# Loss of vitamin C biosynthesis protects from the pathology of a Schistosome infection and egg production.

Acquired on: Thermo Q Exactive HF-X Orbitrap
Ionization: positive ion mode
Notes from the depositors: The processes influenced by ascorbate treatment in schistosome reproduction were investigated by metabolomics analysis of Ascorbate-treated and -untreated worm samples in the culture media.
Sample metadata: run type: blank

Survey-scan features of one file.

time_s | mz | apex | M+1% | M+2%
643 | 122.078 | 6.0e4 | - | -
643 | 161.092 | 3.9e4 | - | -
645 | 260.906 | 5.5e4 | - | -
645 | 194.997 | 4.2e4 | - | -
645 | 108.044 | 3.4e4 | - | -
646 | 156.080 | 8.6e4 | - | -
646 | 156.113 | 5.6e4 | - | -
646 | 226.971 | 4.9e4 | - | -
646 | 175.089 | 4.8e4 | - | -
646 | 584.354 | 4.4e4 | - | -
646 | 153.064 | 4.2e4 | - | -
646 | 560.325 | 3.6e4 | - | -
647 | 80.948 | 8.0e4 | - | -
647 | 188.092 | 3.4e4 | - | -
648 | 211.107 | 4.8e4 | - | -
648 | 175.118 | 4.4e4 | - | -
648 | 628.380 | 3.9e4 | - | -
649 | 195.112 | 7.9e4 | - | -
649 | 156.082 | 4.0e4 | - | -
649 | 156.990 | 3.7e4 | - | -
649 | 225.196 | 3.6e4 | - | -
650 | 142.948 | 4.9e4 | - | -
650 | 278.902 | 3.5e4 | - | -
652 | 210.997 | 8.5e4 | - | -
652 | 190.163 | 5.4e4 | - | -
652 | 224.062 | 4.3e4 | - | -
652 | 139.987 | 3.4e4 | - | -
653 | 338.883 | 8.3e4 | - | -
653 | 166.053 | 4.6e4 | - | -
654 | 431.084 | 9.0e4 | - | -
654 | 255.158 | 4.3e4 | - | -
654 | 274.953 | 3.8e4 | - | -
655 | 357.066 | 4.3e4 | - | -
655 | 496.302 | 3.9e4 | - | -
655 | 339.970 | 3.7e4 | - | -
656 | 320.872 | 5.8e4 | - | -
656 | 258.979 | 5.3e4 | - | -
656 | 118.064 | 4.9e4 | - | -
656 | 386.152 | 4.2e4 | - | -
656 | 367.910 | 3.5e4 | - | -
657 | 189.159 | 7.2e5 | - | -
657 | 252.971 | 8.3e4 | - | -
657 | 474.289 | 4.8e4 | - | -
657 | 206.128 | 3.8e4 | - | -
658 | 118.110 | 1.0e5 | - | -
658 | 97.076 | 9.7e4 | - | -
658 | 270.147 | 8.2e4 | - | -
658 | 212.151 | 4.4e4 | - | -
658 | 206.991 | 4.3e4 | - | -
658 | 606.367 | 4.3e4 | - | -
658 | 331.006 | 4.1e4 | - | -
658 | 137.071 | 3.7e4 | - | -
660 | 236.997 | 1.1e5 | - | -
660 | 316.050 | 4.6e4 | - | -
660 | 297.005 | 4.3e4 | - | -
660 | 149.070 | 4.2e4 | - | -
660 | 215.015 | 4.1e4 | - | -
661 | 165.050 | 4.8e5 | - | -
661 | 297.056 | 4.3e4 | - | -
661 | 211.107 | 3.5e4 | - | -
662 | 118.062 | 9.9e4 | - | -
662 | 212.037 | 5.4e4 | - | -
662 | 168.112 | 4.2e4 | - | -
663 | 150.026 | 4.6e4 | - | -
663 | 262.110 | 4.1e4 | - | -
664 | 225.431 | 6.7e4 | - | -
664 | 199.107 | 4.2e4 | - | -
665 | 433.329 | 4.9e4 | - | -
665 | 540.327 | 4.7e4 | - | -
665 | 556.853 | 3.6e4 | - | -
665 | 251.054 | 3.4e4 | - | -
667 | 356.069 | 4.6e4 | - | -
667 | 317.933 | 3.9e4 | - | -
668 | 128.953 | 5.1e5 | - | -
668 | 144.927 | 4.3e5 | - | -
668 | 403.178 | 6.9e4 | - | -
668 | 244.932 | 6.2e4 | - | -
668 | 96.922 | 5.7e4 | - | -
668 | 448.119 | 4.3e4 | - | -
668 | 101.059 | 3.9e4 | - | -
668 | 179.063 | 3.8e4 | - | -
668 | 376.898 | 3.5e4 | - | -
669 | 365.104 | 3.6e4 | - | -
669 | 116.107 | 3.4e4 | - | -
669 | 92.057 | 3.3e4 | - | -
670 | 115.086 | 2.1e5 | - | -
670 | 137.065 | 3.9e4 | - | -
671 | 354.284 | 7.0e4 | - | -
671 | 212.089 | 5.2e4 | - | -
671 | 156.990 | 4.0e4 | - | -
671 | 432.279 | 3.5e4 | - | -
672 | 388.253 | 5.3e4 | - | -
674 | 152.070 | 4.5e4 | - | -
674 | 452.320 | 4.0e4 | - | -
675 | 136.061 | 6.2e5 | - | -
675 | 170.096 | 4.9e4 | - | -
675 | 313.113 | 3.5e4 | - | -
675 | 400.242 | 3.5e4 | - | -
675 | 357.066 | 3.4e4 | - | -
676 | 70.066 | 4.5e4 | - | -
676 | 420.317 | 4.4e4 | - | -
677 | 213.094 | 3.6e4 | - | -
678 | 105.070 | 4.7e4 | - | -
678 | 370.981 | 3.4e4 | - | -
679 | 403.181 | 6.4e4 | - | -
679 | 311.944 | 4.6e4 | - | -
679 | 477.181 | 3.7e4 | - | -
679 | 438.840 | 3.4e4 | - | -
681 | 124.087 | 2.6e5 | - | -
683 | 122.106 | 5.1e4 | - | -
683 | 212.103 | 4.3e4 | - | -
683 | 311.133 | 3.4e4 | - | -
684 | 156.041 | 4.5e4 | - | -
684 | 165.065 | 3.9e4 | - | -
684 | 199.000 | 3.4e4 | - | -
685 | 278.902 | 4.6e4 | - | -
685 | 352.971 | 4.1e4 | - | -
685 | 182.190 | 3.7e4 | - | -
685 | 123.079 | 3.6e4 | - | -
686 | 118.065 | 7.3e4 | - | -
686 | 190.071 | 5.1e4 | - | -
686 | 433.329 | 4.7e4 | - | -
686 | 82.065 | 3.9e4 | - | -
686 | 184.919 | 3.6e4 | - | -
688 | 382.875 | 3.8e4 | - | -
689 | 562.340 | 4.3e4 | - | -
689 | 160.096 | 4.0e4 | - | -
690 | 156.080 | 7.2e4 | - | -
690 | 119.126 | 3.8e4 | - | -
691 | 124.087 | 2.5e5 | - | -
691 | 212.152 | 3.9e4 | - | -
691 | 187.057 | 3.9e4 | - | -
692 | 111.074 | 6.0e4 | - | -
692 | 150.026 | 4.1e4 | - | -
692 | 400.242 | 4.0e4 | - | -
693 | 178.122 | 9.7e4 | - | -
693 | 225.433 | 7.7e4 | - | -
693 | 103.086 | 3.9e4 | - | -
693 | 540.829 | 3.4e4 | - | -
694 | 104.107 | 1.5e5 | - | -
694 | 212.089 | 8.0e4 | - | -
694 | 153.063 | 5.4e4 | - | -
694 | 239.138 | 4.9e4 | - | -
694 | 516.300 | 3.9e4 | - | -
694 | 209.101 | 3.7e4 | - | -
696 | 179.063 | 5.2e4 | - | -
696 | 518.315 | 5.1e4 | - | -
696 | 257.967 | 4.6e4 | - | -
697 | 502.372 | 1.9e5 | - | -
697 | 161.128 | 1.4e5 | - | -
697 | 118.110 | 1.2e5 | - | -
697 | 195.122 | 1.1e5 | - | -
697 | 122.106 | 6.8e4 | - | -
697 | 212.153 | 6.3e4 | - | -
697 | 540.328 | 5.1e4 | - | -
697 | 98.071 | 4.8e4 | - | -
697 | 139.122 | 4.7e4 | - | -
697 | 165.113 | 4.2e4 | - | -
697 | 154.086 | 4.2e4 | - | -
697 | 142.097 | 4.2e4 | - | -
697 | 132.121 | 3.5e4 | - | -
697 | 93.070 | 3.5e4 | - | -
698 | 170.096 | 4.8e4 | - | -
698 | 142.086 | 3.7e4 | - | -
698 | 165.065 | 3.6e4 | - | -
699 | 182.190 | 4.4e4 | - | -
699 | 376.936 | 3.6e4 | - | -
699 | 453.878 | 3.6e4 | - | -
699 | 556.853 | 3.5e4 | - | -
700 | 262.110 | 4.0e4 | - | -
700 | 241.154 | 3.8e4 | - | -
701 | 118.063 | 7.5e4 | - | -
701 | 118.094 | 4.5e4 | - | -
703 | 118.110 | 8.1e4 | - | -
704 | 170.096 | 5.0e4 | - | -
704 | 260.906 | 4.2e4 | - | -
704 | 136.075 | 4.2e4 | - | -
704 | 242.174 | 3.7e4 | - | -
704 | 182.031 | 3.6e4 | - | -
705 | 118.089 | 1.2e5 | - | -
705 | 212.099 | 1.1e5 | - | -
705 | 250.177 | 4.4e4 | - | -
705 | 213.094 | 3.4e4 | - | -
706 | 493.176 | 6.6e4 | - | -
706 | 148.039 | 3.7e4 | - | -
708 | 87.092 | 1.8e5 | - | -
708 | 95.062 | 4.7e4 | - | -
708 | 263.027 | 3.7e4 | - | -
710 | 124.087 | 2.4e5 | - | -
710 | 172.152 | 9.9e4 | - | -
710 | 212.164 | 7.8e4 | - | -
710 | 496.302 | 4.5e4 | - | -
710 | 214.180 | 4.1e4 | - | -
710 | 250.038 | 3.5e4 | - | -
711 | 516.299 | 4.1e4 | - | -
711 | 400.243 | 3.7e4 | - | -
711 | 153.063 | 3.7e4 | - | -
712 | 118.062 | 9.9e4 | - | -
712 | 159.076 | 4.5e4 | - | -
713 | 376.898 | 5.2e4 | - | -
713 | 117.066 | 5.2e4 | - | -
713 | 604.352 | 4.6e4 | - | -
713 | 194.102 | 4.4e4 | - | -
713 | 137.071 | 4.2e4 | - | -
713 | 560.326 | 3.8e4 | - | -
713 | 85.076 | 3.8e4 | - | -
713 | 170.117 | 3.7e4 | - | -
713 | 72.081 | 3.7e4 | - | -
714 | 189.073 | 9.7e4 | - | -
714 | 170.096 | 5.5e4 | - | -
714 | 317.933 | 4.7e4 | - | -
714 | 76.076 | 4.1e4 | - | -
714 | 190.071 | 4.0e4 | - | -
714 | 136.112 | 3.5e4 | - | -
715 | 124.087 | 2.6e5 | - | -
715 | 212.089 | 8.8e4 | - | -
715 | 122.078 | 7.2e4 | - | -
715 | 370.981 | 4.9e4 | - | -
715 | 432.279 | 4.2e4 | - | -
715 | 134.117 | 4.0e4 | - | -
717 | 365.206 | 7.5e4 | - | -
717 | 122.106 | 6.6e4 | - | -
717 | 210.997 | 6.1e4 | - | -
717 | 94.045 | 5.2e4 | - | -
717 | 100.039 | 4.7e4 | - | -
717 | 503.375 | 4.2e4 | - | -
717 | 95.078 | 4.2e4 | - | -
717 | 250.177 | 4.2e4 | - | -
717 | 452.320 | 4.1e4 | - | -
718 | 78.956 | 2.0e5 | - | -
718 | 454.814 | 5.2e4 | - | -
718 | 393.946 | 3.6e4 | - | -
719 | 334.960 | 5.8e4 | - | -
719 | 156.081 | 5.2e4 | - | -
719 | 211.107 | 4.7e4 | - | -
719 | 227.175 | 3.8e4 | - | -
720 | 228.231 | 7.0e4 | - | -
720 | 118.065 | 6.5e4 | - | -
720 | 438.839 | 4.6e4 | - | -
720 | 156.040 | 4.3e4 | - | -
720 | 105.070 | 3.7e4 | - | -
720 | 256.983 | 3.5e4 | - | -
721 | 122.056 | 6.3e4 | - | -
721 | 206.128 | 3.9e4 | - | -
722 | 359.027 | 5.6e4 | - | -
722 | 648.377 | 4.3e4 | - | -
723 | 367.910 | 6.7e4 | - | -
723 | 147.108 | 5.7e4 | - | -
723 | 392.873 | 4.4e4 | - | -
725 | 156.073 | 6.2e4 | - | -
725 | 92.070 | 5.4e4 | - | -
725 | 98.071 | 4.7e4 | - | -
725 | 213.093 | 3.7e4 | - | -
725 | 252.047 | 3.6e4 | - | -
726 | 212.100 | 1.9e5 | - | -
726 | 147.116 | 1.3e5 | - | -
726 | 212.152 | 7.2e4 | - | -
726 | 481.014 | 7.1e4 | - | -
726 | 518.315 | 4.8e4 | - | -
726 | 185.092 | 3.4e4 | - | -
727 | 147.145 | 1.1e5 | - | -
727 | 195.122 | 9.3e4 | - | -
727 | 167.081 | 5.7e4 | - | -
727 | 384.221 | 5.1e4 | - | -
728 | 191.076 | 3.6e5 | - | -
728 | 212.088 | 1.4e5 | - | -
728 | 147.080 | 1.1e5 | - | -
728 | 604.351 | 5.4e4 | - | -
728 | 157.133 | 5.0e4 | - | -
728 | 153.064 | 4.3e4 | - | -
728 | 401.001 | 4.1e4 | - | -
728 | 400.244 | 3.6e4 | - | -
729 | 207.050 | 1.2e5 | - | -
729 | 333.168 | 1.2e5 | - | -
729 | 225.434 | 9.6e4 | - | -
729 | 502.997 | 8.3e4 | - | -
729 | 433.329 | 5.7e4 | - | -
729 | 150.026 | 5.6e4 | - | -
729 | 94.065 | 5.4e4 | - | -
729 | 496.302 | 4.7e4 | - | -
729 | 283.174 | 4.6e4 | - | -
729 | 138.054 | 4.0e4 | - | -
729 | 423.183 | 3.9e4 | - | -
730 | 250.050 | 6.5e5 | - | -
730 | 358.199 | 3.8e5 | - | -
730 | 327.079 | 1.0e5 | - | -
730 | 239.105 | 9.3e4 | - | -
730 | 122.078 | 8.9e4 | - | -
730 | 95.077 | 4.7e4 | - | -
730 | 225.060 | 3.7e4 | - | -
732 | 129.102 | 2.0e5 | - | -
732 | 363.045 | 1.3e5 | - | -
732 | 236.149 | 8.0e4 | - | -
732 | 151.096 | 6.6e4 | - | -
732 | 270.147 | 5.9e4 | - | -
732 | 285.069 | 4.8e4 | - | -
732 | 162.906 | 4.4e4 | - | -
732 | 236.072 | 4.1e4 | - | -
732 | 624.234 | 3.9e4 | - | -
732 | 291.112 | 3.6e4 | - | -
733 | 212.089 | 1.4e5 | - | -
733 | 194.084 | 1.2e5 | - | -
733 | 148.109 | 8.0e4 | - | -
733 | 698.253 | 7.9e4 | - | -
733 | 158.153 | 6.5e4 | - | -
733 | 239.138 | 5.7e4 | - | -
733 | 122.057 | 4.7e4 | - | -
733 | 149.071 | 4.3e4 | - | -
733 | 99.092 | 3.4e4 | - | -
734 | 202.180 | 8.1e4 | - | -
734 | 169.094 | 7.6e4 | - | -
734 | 132.065 | 7.0e4 | - | -
734 | 116.107 | 4.4e4 | - | -
734 | 212.075 | 4.2e4 | - | -
734 | 153.091 | 4.0e4 | - | -
734 | 85.065 | 3.9e4 | - | -
735 | 385.027 | 9.8e4 | - | -
735 | 139.050 | 5.8e4 | - | -
735 | 628.379 | 4.0e4 | - | -
735 | 178.880 | 3.7e4 | - | -
736 | 234.076 | 7.6e5 | - | -
736 | 421.172 | 7.5e4 | - | -
736 | 160.096 | 6.0e4 | - | -
736 | 98.071 | 5.0e4 | - | -
736 | 441.319 | 3.9e4 | - | -
737 | 313.142 | 1.9e5 | - | -
737 | 147.116 | 1.2e5 | - | -
737 | 193.133 | 1.0e5 | - | -
737 | 202.107 | 9.6e4 | - | -
737 | 166.107 | 7.1e4 | - | -
737 | 117.070 | 5.3e4 | - | -
737 | 215.094 | 5.1e4 | - | -
737 | 115.094 | 4.3e4 | - | -
737 | 119.126 | 3.5e4 | - | -
737 | 161.050 | 3.4e4 | - | -
738 | 112.050 | 9.3e4 | - | -
738 | 452.320 | 5.8e4 | - | -
738 | 147.118 | 4.0e4 | - | -
738 | 103.086 | 3.8e4 | - | -
740 | 369.121 | 1.5e5 | - | -
740 | 372.100 | 1.4e5 | - | -
740 | 634.450 | 5.3e4 | - | -
740 | 224.062 | 4.8e4 | - | -
740 | 159.076 | 4.4e4 | - | -
740 | 137.065 | 4.4e4 | - | -
740 | 161.092 | 4.2e4 | - | -
741 | 355.069 | 2.2e5 | - | -
741 | 213.159 | 1.1e5 | - | -
741 | 354.284 | 6.1e4 | - | -
741 | 168.068 | 5.6e4 | - | -
741 | 388.253 | 4.8e4 | - | -
741 | 328.211 | 4.2e4 | - | -
742 | 431.084 | 1.0e5 | - | -
742 | 118.065 | 6.6e4 | - | -
742 | 448.117 | 6.0e4 | - | -
742 | 94.045 | 5.5e4 | - | -
742 | 95.043 | 4.4e4 | - | -
742 | 200.862 | 4.2e4 | - | -
743 | 127.123 | 1.3e5 | - | -
743 | 74.061 | 6.4e4 | - | -
743 | 137.071 | 5.7e4 | - | -
743 | 107.060 | 4.4e4 | - | -
743 | 166.097 | 3.9e4 | - | -
743 | 352.971 | 3.7e4 | - | -
744 | 148.096 | 8.8e4 | - | -
744 | 388.126 | 6.4e4 | - | -
744 | 170.117 | 4.5e4 | - | -
745 | 124.087 | 2.6e5 | - | -
745 | 458.346 | 1.5e5 | - | -
745 | 212.101 | 1.5e5 | - | -
745 | 140.107 | 8.0e4 | - | -
745 | 75.100 | 7.4e4 | - | -
745 | 226.971 | 5.2e4 | - | -
745 | 194.102 | 4.9e4 | - | -
745 | 226.143 | 4.6e4 | - | -
745 | 135.080 | 4.5e4 | - | -
745 | 129.069 | 4.4e4 | - | -
747 | 170.128 | 1.9e5 | - | -
747 | 382.043 | 9.1e4 | - | -
747 | 279.092 | 9.0e4 | - | -
747 | 190.049 | 8.8e4 | - | -
747 | 262.977 | 7.0e4 | - | -
747 | 118.078 | 3.4e4 | - | -
748 | 165.050 | 6.1e5 | - | -
748 | 225.434 | 1.4e5 | - | -
748 | 143.081 | 9.9e4 | - | -
748 | 239.148 | 9.6e4 | - | -
748 | 140.001 | 9.6e4 | - | -
748 | 98.060 | 8.8e4 | - | -
748 | 403.178 | 7.8e4 | - | -
748 | 204.994 | 7.7e4 | - | -
748 | 145.097 | 7.2e4 | - | -
748 | 562.341 | 6.1e4 | - | -
748 | 85.076 | 4.9e4 | - | -
748 | 152.070 | 3.6e4 | - | -
749 | 175.161 | 5.2e5 | 7 | -
749 | 228.195 | 1.6e5 | - | -
749 | 310.200 | 1.6e5 | - | -
749 | 185.050 | 1.1e5 | - | -
749 | 145.133 | 1.0e5 | - | -
